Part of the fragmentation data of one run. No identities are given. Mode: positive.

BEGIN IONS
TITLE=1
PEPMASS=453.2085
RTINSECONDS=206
110.0777 4
111.0629 3
120.0823 10
129.1021 4
136.0768 4
153.1038 3
159.1165 4
163.0695 3
168.0714 3
182.8829 3
183.1169 4
187.1074 3
196.1109 3
211.1370 3
227.1375 3
229.1546 3
233.1655 4
234.1651 3
242.1343 3
246.1223 3
247.1068 4
251.1420 3
265.0297 3
283.1210 3
297.1484 3
301.0721 4
311.1159 3
330.1905 3
348.1537 3
359.2601 3
409.1845 4
423.6527 3
439.1551 3
439.2199 3
451.2087 4
453.2100 100
END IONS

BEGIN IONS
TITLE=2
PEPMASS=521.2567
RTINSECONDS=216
120.0803 6
129.1004 9
133.0863 7
155.0842 5
161.0501 4
166.0861 6
179.0643 4
182.0862 6
187.0695 5
196.0820 8
201.1229 6
214.1327 5
218.1157 4
224.1311 4
227.1044 4
229.1577 6
239.0892 5
257.0489 6
263.2430 4
265.1396 5
283.0923 4
307.6991 4
309.1269 4
311.0976 6
312.2047 4
328.1556 5
338.1310 4
346.2460 4
349.0702 4
361.1386 4
375.1503 4
379.1523 6
418.2081 4
439.2423 5
475.1945 4
521.2545 100
END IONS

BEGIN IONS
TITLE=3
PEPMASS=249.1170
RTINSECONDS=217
100.9920 40
104.0329 5
115.9602 7
117.0410 7
119.0028 9
124.9912 5
126.0443 11
133.1017 5
139.0522 33
142.9999 14
145.0176 82
146.0172 7
160.0613 6
161.0647 64
163.0283 51
174.0714 14
181.0377 14
183.0785 34
184.0800 5
187.0259 8
189.0430 100
190.0468 7
196.0829 13
203.0608 5
205.0374 7
205.0912 22
207.0532 40
207.0878 5
208.0542 5
218.0922 5
225.0655 12
227.1039 43
231.0509 10
233.0693 63
247.0937 6
249.1156 30
END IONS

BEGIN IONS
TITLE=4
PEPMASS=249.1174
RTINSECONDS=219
100.9913 56
104.0345 8
112.9902 10
117.0380 7
118.9997 17
124.9913 8
126.0453 25
139.0525 44
140.9894 9
143.0024 16
145.0171 96
146.0208 24
148.0558 11
157.0197 8
161.0640 79
161.0906 8
163.0276 53
166.8607 7
174.0725 15
181.0395 15
183.0781 47
189.0429 83
190.0437 14
196.0840 16
205.0367 14
205.0922 34
206.0938 7
207.0540 100
207.0840 7
211.0475 7
215.0614 9
225.0708 10
227.1033 32
233.0695 78
234.0717 9
249.1199 38
END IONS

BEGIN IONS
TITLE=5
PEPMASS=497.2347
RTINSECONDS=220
109.0527 6
110.0723 5
120.1066 5
136.0736 8
137.0810 4
138.0919 5
138.9223 4
156.0139 6
157.1380 6
158.0948 5
159.0921 6
183.1508 4
201.0941 5
201.1265 6
208.1137 4
213.1187 5
218.0805 5
227.1126 5
229.1561 5
249.1648 7
274.1097 4
289.1510 6
303.1609 6
309.2109 4
324.9679 5
332.1681 4
347.1640 4
381.1185 5
437.2354 24
438.2497 7
452.4928 4
472.3077 4
477.1888 4
481.1921 5
495.2407 100
497.2368 88
END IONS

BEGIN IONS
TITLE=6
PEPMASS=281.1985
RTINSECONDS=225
97.0686 16
108.0436 23
110.0926 15
120.0823 33
124.0447 26
133.1004 17
136.0950 15
148.1113 28
149.0208 16
154.1212 17
155.0900 19
156.0129 29
157.8374 15
160.0793 17
161.1320 18
172.0953 32
174.1368 18
176.1455 67
177.1464 15
183.1546 32
193.1684 14
200.1312 15
205.0910 22
213.1601 47
214.1491 39
221.0701 16
222.1664 27
228.1662 20
230.1622 17
245.0565 15
251.1676 100
252.1710 25
253.1980 31
253.9829 15
256.2019 17
260.1750 24
END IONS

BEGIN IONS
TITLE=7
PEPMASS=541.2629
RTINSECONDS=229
110.0697 4
132.1109 3
141.1078 2
147.1086 3
155.1226 2
164.0728 4
169.0972 4
173.0900 2
173.1261 4
185.1586 3
189.1291 2
197.1046 2
215.1392 4
220.0226 5
221.1330 3
227.0979 3
229.1550 9
235.0929 3
239.1176 3
267.0931 3
268.1393 2
270.1415 3
287.1380 3
288.1309 2
298.1404 3
299.0446 3
300.1257 3
302.1566 3
309.0568 2
309.1398 3
312.1440 2
327.0585 2
449.3153 2
513.2571 3
539.2674 4
541.2630 100
END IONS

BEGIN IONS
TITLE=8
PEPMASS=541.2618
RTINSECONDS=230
108.9283 2
120.0836 3
123.0529 2
129.0986 2
136.0773 3
147.0748 3
169.1384 2
173.1270 3
181.0863 2
207.1075 2
215.1363 2
225.1200 2
229.1536 7
232.1077 4
271.1487 2
283.1971 2
309.1506 3
320.1699 3
347.1521 3
384.1324 3
407.1650 3
453.2210 2
463.1731 3
481.1360 2
481.2607 16
482.2674 5
487.2595 2
539.2661 100
539.3691 4
539.5732 2
541.2636 47
END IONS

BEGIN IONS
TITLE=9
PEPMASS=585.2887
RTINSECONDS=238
136.0715 2
157.0945 2
189.1153 2
200.1384 2
203.1024 6
204.1033 2
207.0718 2
215.1376 2
218.0163 2
229.1517 2
252.1083 2
266.0866 2
280.0749 3
285.0232 2
285.0746 3
293.1103 3
293.1362 3
297.1295 2
300.1523 3
319.1314 3
324.1533 2
326.1879 2
334.2501 2
337.1454 2
344.1748 2
351.1649 2
380.6691 2
383.1639 2
409.1223 2
439.2137 2
459.1777 2
487.2141 2
507.6881 2
547.2897 2
569.3140 2
585.2879 100
END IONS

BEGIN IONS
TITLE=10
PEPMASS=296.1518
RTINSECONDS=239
128.1158 47
132.0491 46
132.0773 69
141.0202 47
142.0583 46
145.0168 77
145.0807 58
147.0684 57
152.0536 47
163.0633 49
167.0199 58
176.1480 47
183.0336 81
186.0794 57
189.0432 64
191.1050 47
193.0389 55
195.0839 96
196.0582 48
196.0869 77
197.1256 51
205.1737 50
207.0507 90
207.1117 46
227.0808 66
233.0632 100
236.0520 50
237.0547 47
241.1087 52
246.9868 50
249.0906 54
251.0732 57
258.1086 51
277.9995 47
294.1500 81
296.1487 53
END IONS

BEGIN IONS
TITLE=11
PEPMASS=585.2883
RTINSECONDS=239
101.0717 4
129.1032 6
130.1119 4
136.0770 6
153.0597 4
172.1139 5
173.1281 5
182.0812 5
203.1036 11
204.1019 5
216.1034 5
228.1714 4
230.1524 5
233.1431 4
243.1117 5
244.0932 5
245.1080 5
290.1028 4
293.1466 4
301.0034 4
310.1277 5
328.2553 4
341.0656 4
343.0729 5
389.0842 4
392.1629 5
394.1033 5
395.4303 4
418.0786 4
423.1748 4
431.2188 6
439.1073 4
510.2007 5
511.2953 4
583.2918 9
585.2896 100
END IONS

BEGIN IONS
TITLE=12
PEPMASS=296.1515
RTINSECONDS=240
107.0831 63
109.1025 52
110.0667 89
117.0681 52
124.1068 52
127.1209 52
135.0813 78
136.0736 52
151.0081 65
159.0911 89
159.1087 59
161.0654 57
163.0441 58
163.1152 53
164.1119 91
166.0631 56
172.1137 67
179.0103 62
179.0697 53
181.0301 59
183.0444 54
183.0980 52
184.0676 52
193.0663 78
200.0666 52
200.0891 61
207.1153 53
210.0857 52
212.9755 58
216.1183 63
222.0449 65
252.1127 67
270.1182 56
272.1311 56
294.1440 100
296.1510 54
END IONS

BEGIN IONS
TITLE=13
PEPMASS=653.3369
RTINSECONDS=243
120.0818 8
128.0826 4
136.0774 5
168.0879 6
173.1284 7
177.0541 4
183.1476 4
201.1283 4
215.1360 12
216.1538 5
243.1315 6
244.1239 5
246.1033 4
258.1151 4
263.1378 5
268.0546 4
316.1398 4
326.1053 4
327.1338 4
340.1779 5
343.1650 4
374.1276 4
379.0341 5
383.1357 4
391.6725 4
405.6943 4
427.2557 6
430.4391 4
439.0973 4
486.1723 5
509.2276 5
510.2590 4
524.2082 4
630.7645 4
651.2376 5
653.3357 100
END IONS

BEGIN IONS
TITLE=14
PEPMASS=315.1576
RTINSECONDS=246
100.9918 18
135.0840 10
136.0769 10
139.0534 26
143.0030 9
145.0166 39
152.0594 17
160.0553 9
161.0648 44
163.0273 34
164.0691 10
174.0727 30
177.1135 13
181.0384 12
183.0786 31
189.0432 73
190.0500 9
196.0863 27
205.0917 22
207.0554 46
218.0995 28
225.0638 9
227.1045 20
231.0555 9
233.0697 100
234.0740 23
240.1118 17
249.1147 17
251.0816 47
259.0877 8
271.1289 26
277.0971 55
293.1431 57
294.1523 8
303.1073 12
315.1559 91
END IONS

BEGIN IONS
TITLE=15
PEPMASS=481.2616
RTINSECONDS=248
101.0755 10
110.0678 13
120.0834 19
136.0770 14
159.0875 11
164.0716 13
173.1182 12
181.1008 23
182.0816 16
184.0568 12
189.0878 10
189.1287 10
193.0977 11
201.1215 12
202.1497 11
211.1405 19
216.0686 10
230.0836 11
232.0922 9
233.1641 11
240.1214 15
266.0694 10
285.0261 10
287.1543 13
305.1696 10
321.1605 10
340.1664 13
357.1334 16
379.3820 10
419.2102 10
447.2018 10
460.2996 11
461.2150 10
461.2431 11
479.2416 46
481.2625 100
END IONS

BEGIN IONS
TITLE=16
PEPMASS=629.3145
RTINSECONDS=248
136.0749 5
157.0578 5
171.1170 7
186.1283 6
201.1232 5
211.1378 4
213.1595 5
223.1112 4
228.1284 5
235.1231 3
245.1133 8
270.0790 3
270.1809 4
284.1954 3
290.0991 4
299.0406 5
328.2297 5
343.1645 5
364.1670 4
369.0997 3
369.1722 5
378.1324 4
382.1605 4
383.2674 5
429.1651 4
433.4667 5
464.6667 4
512.7925 4
522.2387 4
569.3132 8
570.3518 4
576.0131 3
622.2755 4
627.0100 3
627.3219 100
629.3147 45
END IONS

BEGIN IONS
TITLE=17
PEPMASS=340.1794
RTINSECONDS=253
100.9912 32
106.0536 24
120.0813 40
133.0839 73
136.0784 49
144.0784 28
145.0179 55
146.0250 27
157.0996 31
161.0642 42
175.0538 34
177.1148 34
184.0788 41
189.0437 100
195.0855 25
196.0932 36
207.0383 32
213.0980 24
233.0749 65
234.0739 29
235.0790 39
237.0649 28
252.0810 33
265.1566 28
273.1205 26
277.0959 46
278.1000 33
279.1091 36
281.0828 25
288.0821 28
303.1355 24
307.1389 30
337.6708 34
338.1685 57
340.1795 91
END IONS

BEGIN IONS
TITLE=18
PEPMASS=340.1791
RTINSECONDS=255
120.0816 55
124.0739 74
133.0870 47
133.1641 44
136.0759 89
140.0379 49
145.0173 53
147.0413 47
154.0305 42
156.1320 42
163.0217 62
164.0729 74
165.0738 58
166.0739 72
182.0886 46
183.1308 45
188.1492 44
189.0424 45
190.1174 44
194.1196 41
205.0861 68
207.0483 64
233.0708 100
238.1031 69
239.1839 42
251.0903 59
254.0725 79
255.1170 61
263.1440 76
277.0993 69
281.1096 44
284.1418 42
316.0937 46
337.6678 67
338.1614 50
340.1741 91
END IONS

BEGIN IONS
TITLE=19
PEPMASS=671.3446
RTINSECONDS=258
129.1013 15
136.0751 11
147.0854 10
159.0637 9
170.1273 8
173.1272 12
182.0787 10
196.0974 15
211.1458 8
215.0531 8
215.1371 17
227.1013 11
243.1344 10
248.8521 7
289.0203 8
303.1552 8
321.1305 10
326.1170 9
349.1466 8
366.2199 11
369.0985 9
369.1388 8
371.1919 10
377.1448 9
427.2562 9
465.1814 11
496.9999 9
507.1952 12
526.2260 7
529.7429 7
542.2277 8
549.6821 7
605.1105 8
613.3370 18
614.4021 9
671.3441 100
END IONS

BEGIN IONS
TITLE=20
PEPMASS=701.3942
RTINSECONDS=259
701.3938 100
END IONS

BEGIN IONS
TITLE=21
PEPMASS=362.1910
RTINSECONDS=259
107.0198 11
127.0411 14
129.0987 15
133.0877 27
136.0758 11
137.0611 12
143.0005 14
144.0756 17
145.0201 14
161.0621 14
163.0316 15
167.0227 17
174.0701 17
177.1105 15
184.0401 19
189.1043 14
196.0981 12
199.1058 15
203.1022 17
213.0263 14
219.0800 15
233.0708 22
234.0718 16
242.1086 14
243.1218 16
252.0855 14
254.0424 12
277.0920 15
337.1620 14
337.6665 17
347.1541 12
359.6821 48
360.1917 15
362.1916 100
END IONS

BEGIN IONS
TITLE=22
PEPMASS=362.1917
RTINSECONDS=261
108.0483 18
112.0813 16
120.0841 20
133.0884 21
139.0499 29
149.0896 15
164.0458 15
177.1113 19
180.0867 15
184.0380 22
184.1193 15
196.0998 16
202.1369 15
207.0507 16
214.0825 17
231.0529 19
233.0712 21
236.1344 14
240.0449 14
240.0745 16
243.1161 17
244.1180 18
277.1615 15
302.0615 15
302.2047 15
306.1429 17
313.6873 15
324.8787 15
331.1870 16
332.7470 14
359.6867 34
359.7201 16
360.1831 18
362.1911 100
END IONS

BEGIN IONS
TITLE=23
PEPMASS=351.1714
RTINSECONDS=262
91.0574 16
95.0473 10
96.0537 12
96.0830 12
102.0753 12
132.0783 13
136.0755 16
140.1081 12
141.8381 10
144.0799 19
152.0677 10
153.1334 10
156.0770 11
159.0860 11
165.0734 18
166.0929 18
188.0708 10
189.0716 10
190.0828 11
193.0604 12
196.0960 100
197.1012 28
208.0711 12
209.1535 11
210.1141 15
215.0473 12
215.1006 10
220.1521 10
223.0619 10
227.0581 11
250.0514 11
253.1476 14
258.1980 11
267.0725 11
311.2137 12
349.1730 11
END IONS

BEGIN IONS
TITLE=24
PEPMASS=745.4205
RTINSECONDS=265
120.0791 1
133.0880 1
135.0927 1
175.0918 1
177.1185 1
240.1450 1
350.1247 1
378.2122 1
397.1756 1
420.1501 1
438.2397 1
459.2056 1
529.2996 1
559.2543 1
742.4035 1
742.7960 1
745.4210 100
END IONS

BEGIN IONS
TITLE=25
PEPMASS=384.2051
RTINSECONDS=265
110.0782 6
120.0816 9
133.0872 15
136.0772 5
144.0817 7
145.0185 17
148.0779 5
153.0770 7
166.0854 7
170.0600 5
178.1104 6
180.0662 5
181.0993 5
183.0731 5
190.1500 5
206.0790 5
208.0991 8
221.1347 9
233.0689 7
233.1293 5
237.0701 7
240.1203 15
241.1206 10
258.1297 5
277.0947 7
293.1477 5
308.1113 5
309.6799 5
321.1242 5
338.1754 6
340.1779 6
355.0771 5
365.1453 6
381.6981 9
382.1448 6
384.2042 100
END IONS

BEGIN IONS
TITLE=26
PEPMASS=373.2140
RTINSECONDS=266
102.0713 24
112.0888 21
120.0823 16
129.1017 22
133.0869 100
144.0766 32
146.0905 16
159.0957 17
177.1105 55
193.0693 14
200.1050 14
201.1236 24
213.1453 15
213.8482 14
214.0808 16
243.1195 20
246.9963 14
265.1583 14
266.0634 15
270.1924 15
271.1945 17
272.1265 16
272.1596 18
285.1663 18
287.1448 22
331.1795 16
347.1719 27
358.2311 19
371.1678 19
END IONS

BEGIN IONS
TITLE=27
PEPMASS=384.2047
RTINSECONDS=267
116.0574 12
120.0794 20
138.1026 19
148.0760 13
161.0597 17
164.0717 11
166.0876 46
173.0906 13
176.0698 14
177.1137 13
178.0841 14
179.1204 12
180.1005 20
184.1082 13
189.0434 24
208.0971 31
209.0529 16
210.1151 12
227.0550 14
233.0831 12
240.1228 68
241.1299 24
242.1870 12
244.1363 14
245.0719 23
259.1427 24
272.1203 13
273.1587 12
298.1387 13
306.1603 13
332.1925 12
354.2070 14
366.2224 12
381.7019 16
382.2073 21
384.2032 100
END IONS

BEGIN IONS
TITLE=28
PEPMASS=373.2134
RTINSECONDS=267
89.0616 32
103.0577 31
111.0713 30
120.0794 45
130.1002 41
132.0422 31
133.0491 31
133.0888 100
144.0779 51
159.0486 31
165.1058 32
170.0588 55
175.0964 41
177.1094 63
182.0426 30
187.0800 36
203.0780 36
204.9689 33
214.1679 35
219.0829 32
225.0365 29
235.0848 35
243.1221 45
245.0351 36
257.1036 36
259.1121 41
265.7844 41
273.1389 31
299.1612 36
301.1655 36
307.0596 30
318.7916 38
323.2327 33
324.1160 38
340.1410 31
355.2879 42
END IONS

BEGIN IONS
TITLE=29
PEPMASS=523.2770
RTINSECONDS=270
110.0738 15
120.0834 13
131.0694 16
133.0852 17
136.0748 18
137.0396 10
137.0552 15
155.0694 10
168.1110 11
169.0918 10
180.1035 22
187.1113 19
210.1082 16
217.1058 18
245.0827 11
259.1352 11
262.1390 11
277.0877 11
293.1883 13
294.0789 10
300.1504 11
305.1573 11
325.1174 10
330.1688 11
343.2015 10
349.1841 10
358.1639 13
393.2198 11
414.2180 11
449.2389 11
481.2583 14
499.2623 10
520.2662 33
520.7666 42
521.2733 19
523.2734 100
END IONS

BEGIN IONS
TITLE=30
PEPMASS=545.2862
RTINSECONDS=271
129.1047 26
133.0916 28
136.0739 74
143.0788 23
143.1171 25
155.1201 22
159.0936 35
166.0820 26
170.0572 23
187.1108 23
187.1460 35
197.1357 25
201.1240 23
211.1329 29
213.1244 25
215.1371 44
217.1152 41
220.0953 27
227.0936 22
251.0802 22
261.1300 30
271.1078 21
281.0800 25
299.1438 22
323.1298 23
329.1482 33
333.1517 22
345.1744 23
355.1502 23
359.1606 23
399.1782 22
432.1932 21
542.2719 30
542.7739 23
543.2148 22
545.2838 100
END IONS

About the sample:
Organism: Homo sapiens
Acquired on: maXis
Study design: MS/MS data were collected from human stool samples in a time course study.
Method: maXis instrument, MS/MS
Material: stool
Project: Human Stool Study from Human Stool
Accession: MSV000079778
